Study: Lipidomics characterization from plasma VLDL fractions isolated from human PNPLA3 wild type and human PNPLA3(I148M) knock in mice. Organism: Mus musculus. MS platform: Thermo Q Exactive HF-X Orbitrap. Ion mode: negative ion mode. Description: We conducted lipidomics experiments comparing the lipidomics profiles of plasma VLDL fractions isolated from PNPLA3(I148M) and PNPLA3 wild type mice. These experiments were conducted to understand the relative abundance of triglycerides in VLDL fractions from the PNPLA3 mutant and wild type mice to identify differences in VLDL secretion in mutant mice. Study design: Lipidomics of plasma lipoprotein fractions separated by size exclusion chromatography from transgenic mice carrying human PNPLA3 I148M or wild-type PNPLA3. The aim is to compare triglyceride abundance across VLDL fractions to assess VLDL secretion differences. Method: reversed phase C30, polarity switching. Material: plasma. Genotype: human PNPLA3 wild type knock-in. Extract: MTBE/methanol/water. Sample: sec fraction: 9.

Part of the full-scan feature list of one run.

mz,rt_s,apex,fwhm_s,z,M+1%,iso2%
576.882,790,1.0e5,20,-,-,-
582.910,790,1.0e5,35,-,-,-
602.854,790,9.9e4,12,-,-,-
481.463,790,8.7e4,21,-,-,-
245.989,790,8.1e4,28,-,-,-
522.910,790,8.0e4,14,-,-,-
344.091,790,8.0e4,25,-,-,-
486.952,790,8.0e4,19,-,-,-
638.814,790,7.2e4,28,-,-,-
357.227,790,6.3e4,17,-,-,-
566.892,790,5.0e4,5,-,-,-
538.861,791,2.0e5,10,-,-,-
554.874,791,1.9e5,10,-,-,-
355.087,791,1.8e5,13,-,-,-
484.955,791,1.8e5,11,-,-,-
507.208,791,1.4e5,17,-,-,-
688.958,791,1.4e5,17,-,-,-
386.130,791,1.2e5,23,-,-,-
534.932,791,9.9e4,15,-,-,-
494.853,791,9.6e4,10,-,-,-
542.855,791,9.4e4,10,-,-,-
492.857,791,9.1e4,14,-,-,-
218.078,791,9.0e4,9,-,-,-
325.184,791,8.9e4,34,-,-,-
290.120,791,8.7e4,25,-,-,-
1069.554,791,8.6e4,10,-,-,-
574.820,791,7.9e4,7,-,-,-
798.018,791,7.2e4,5,-,-,-
231.110,791,7.0e4,13,-,-,-
301.526,791,6.7e4,10,-,-,-
327.093,791,6.2e4,8,-,-,-
372.114,792,2.0e5,25,-,-,-
540.859,792,1.7e5,13,-,-,-
244.114,792,1.7e5,18,-,-,-
514.922,792,1.4e5,7,-,-,-
787.577,792,1.4e5,11,1,56,-
455.152,792,1.4e5,27,-,-,-
550.945,792,1.3e5,12,-,-,-
425.401,792,1.1e5,25,-,-,-
588.835,792,9.7e4,13,-,-,-
794.953,792,9.7e4,13,-,-,-
586.838,792,9.6e4,14,-,-,-
690.956,792,9.4e4,18,-,-,-
284.943,792,8.8e4,23,-,-,-
341.108,792,8.1e4,10,-,-,-
244.107,792,7.4e4,11,-,-,-
399.150,792,7.2e4,10,-,-,-
209.154,792,7.2e4,18,-,-,-
230.098,792,6.9e4,26,-,-,-
797.184,792,6.6e4,7,-,-,-
550.880,793,2.0e5,10,-,-,-
880.618,793,1.8e5,10,-,-,-
536.865,793,1.5e5,15,-,-,-
267.068,793,1.4e5,38,-,-,-
927.564,793,1.4e5,11,1,54,-
508.894,793,1.1e5,13,-,-,-
456.898,793,1.1e5,25,-,-,-
505.904,793,1.1e5,10,-,-,-
616.871,793,1.1e5,48,-,-,-
652.829,793,9.8e4,90,-,-,-
508.869,793,8.9e4,7,-,-,-
511.474,793,8.8e4,21,-,-,-
548.883,793,8.4e4,11,-,-,-
710.652,793,8.1e4,7,-,-,-
911.586,793,7.5e4,6,-,-,-
772.959,793,7.1e4,11,-,-,-
355.124,793,6.3e4,7,-,-,-
572.822,793,4.8e4,10,-,-,-
574.885,794,1.8e5,28,-,-,-
793.631,794,1.7e5,12,-,-,-
538.927,794,1.6e5,17,-,-,-
527.467,794,1.6e5,14,-,-,-
500.907,794,1.5e5,11,-,-,-
287.098,794,1.5e5,15,-,-,-
369.103,794,1.3e5,18,-,-,-
948.606,794,1.2e5,7,-,-,-
458.895,794,1.2e5,19,-,-,-
528.470,794,1.1e5,11,-,-,-
480.961,794,1.0e5,14,-,-,-
555.499,794,9.8e4,17,-,-,-
315.082,794,9.2e4,20,-,-,-
590.899,794,8.4e4,18,-,-,-
844.949,794,8.1e4,13,-,-,-
506.873,794,7.9e4,18,-,-,-
584.841,794,7.6e4,7,-,-,-
500.440,794,6.7e4,7,-,-,-
864.587,794,6.2e4,11,-,-,-
632.884,794,6.1e4,6,-,-,-
356.980,794,5.8e4,16,-,-,-
604.852,795,1.8e5,39,-,-,-
1002.573,795,1.0e5,9,-,-,-
411.385,795,9.0e4,56,-,-,-
329.158,795,8.6e4,22,-,-,-
490.859,795,7.5e4,18,-,-,-
777.636,795,7.4e4,18,-,-,-
357.153,795,6.7e4,14,-,-,-
314.109,795,6.5e4,14,-,-,-
359.108,796,2.1e5,25,-,-,-
813.599,796,2.0e5,17,-,-,-
867.600,796,1.2e5,16,-,-,-
248.928,796,1.0e5,9,-,-,-
556.871,796,8.9e4,15,-,-,-
397.369,796,8.3e4,34,-,-,-
331.113,796,7.4e4,18,-,-,-
470.913,796,7.3e4,11,-,-,-
852.965,796,5.2e4,8,-,-,-
299.098,797,2.0e5,25,-,-,-
457.167,797,9.4e4,16,-,-,-
443.151,797,1.7e5,19,-,-,-
358.086,797,7.8e4,7,-,-,-
249.120,797,6.8e4,7,-,-,-
292.090,797,5.8e4,7,-,-,-
249.009,798,1.6e5,14,-,-,-
249.964,798,1.6e5,10,-,-,-
367.135,798,1.3e5,31,-,-,-
287.069,798,1.1e5,34,-,-,-
249.014,798,9.4e4,4,-,-,-
299.919,798,8.7e4,28,-,-,-
642.808,798,7.7e4,36,-,-,-
384.084,798,6.0e4,11,-,-,-
413.091,799,8.6e4,17,-,-,-
247.795,799,7.3e4,15,-,-,-
396.891,800,1.6e5,13,-,-,-
587.907,800,6.5e4,6,-,-,-
208.049,800,5.5e4,12,-,-,-
303.914,801,6.3e4,5,-,-,-
294.954,802,8.5e4,38,-,-,-
467.948,802,6.5e4,4,-,-,-
634.881,803,7.4e4,23,-,-,-
301.115,803,5.7e4,7,-,-,-
249.964,804,1.4e5,10,-,-,-
243.060,805,1.1e5,30,-,-,-
511.474,805,5.6e4,4,-,-,-
237.076,806,9.2e4,44,-,-,-
238.008,806,1.1e5,40,-,-,-
200.919,806,7.3e4,25,-,-,-
342.053,806,6.8e4,15,-,-,-
353.955,807,1.2e5,13,-,-,-
304.914,807,1.1e5,15,-,-,-
242.177,808,1.0e5,79,-,-,-
358.087,808,5.8e4,17,-,-,-
466.945,809,5.2e4,7,-,-,-
278.111,810,8.1e4,5,-,-,-
708.547,811,1.3e5,8,-,-,-
701.586,811,7.0e4,17,-,-,-
471.943,811,7.0e4,5,-,-,-
777.541,812,1.1e5,5,-,-,-
737.580,812,6.9e4,9,-,-,-
262.990,812,6.9e4,26,-,-,-
301.526,812,6.2e4,35,-,-,-
399.960,812,5.5e4,12,-,-,-
762.605,812,5.2e4,6,-,-,-
668.843,813,6.1e4,5,-,-,-
239.903,814,5.7e4,12,-,-,-
248.937,814,1.5e5,7,-,-,-
249.964,814,1.2e5,10,-,-,-
770.961,814,5.8e4,10,-,-,-
228.905,815,1.3e5,11,-,-,-
222.879,815,7.0e4,11,-,-,-
362.942,816,7.1e4,15,-,-,-
311.048,816,5.5e4,9,-,-,-
719.588,817,7.9e4,9,-,-,-
814.601,818,9.3e4,30,-,-,-
372.127,818,9.1e4,19,-,-,-
455.152,818,7.7e4,20,-,-,-
399.960,818,5.7e4,5,-,-,-
508.894,818,5.6e4,5,-,-,-
248.730,819,1.4e5,32,-,-,-
658.820,819,1.0e5,47,-,-,-
511.474,819,8.9e4,8,-,-,-
250.161,820,1.0e5,6,-,-,-
290.120,820,8.2e4,32,-,-,-
247.795,820,6.6e4,6,-,-,-
285.909,820,6.2e4,7,-,-,-
500.907,821,6.2e4,6,-,-,-
352.855,821,1.2e5,5,-,-,-
299.919,821,1.1e5,12,-,-,-
357.115,821,8.4e4,8,-,-,-
248.830,822,1.2e5,17,-,-,-
756.944,822,7.2e4,6,-,-,-
232.932,822,7.1e4,6,-,-,-
353.955,823,9.8e4,6,-,-,-
350.868,823,9.0e4,33,-,-,-
325.185,823,7.8e4,32,-,-,-
248.937,824,1.5e5,20,-,-,-
576.883,824,7.6e4,9,-,-,-
634.882,824,5.2e4,6,-,-,-
726.645,825,1.0e5,94,-,-,-
303.914,825,9.1e4,37,-,-,-
413.091,825,6.0e4,7,-,-,-
235.919,826,8.1e4,26,-,-,-
239.903,826,7.0e4,8,-,-,-
216.118,826,5.8e4,6,-,-,-
212.965,826,5.8e4,11,-,-,-
209.154,826,5.6e4,22,-,-,-
346.997,827,6.7e4,7,-,-,-
456.898,827,6.3e4,8,-,-,-
638.813,827,5.1e4,9,-,-,-
249.964,828,1.1e5,4,-,-,-
702.509,828,6.6e4,12,-,-,-
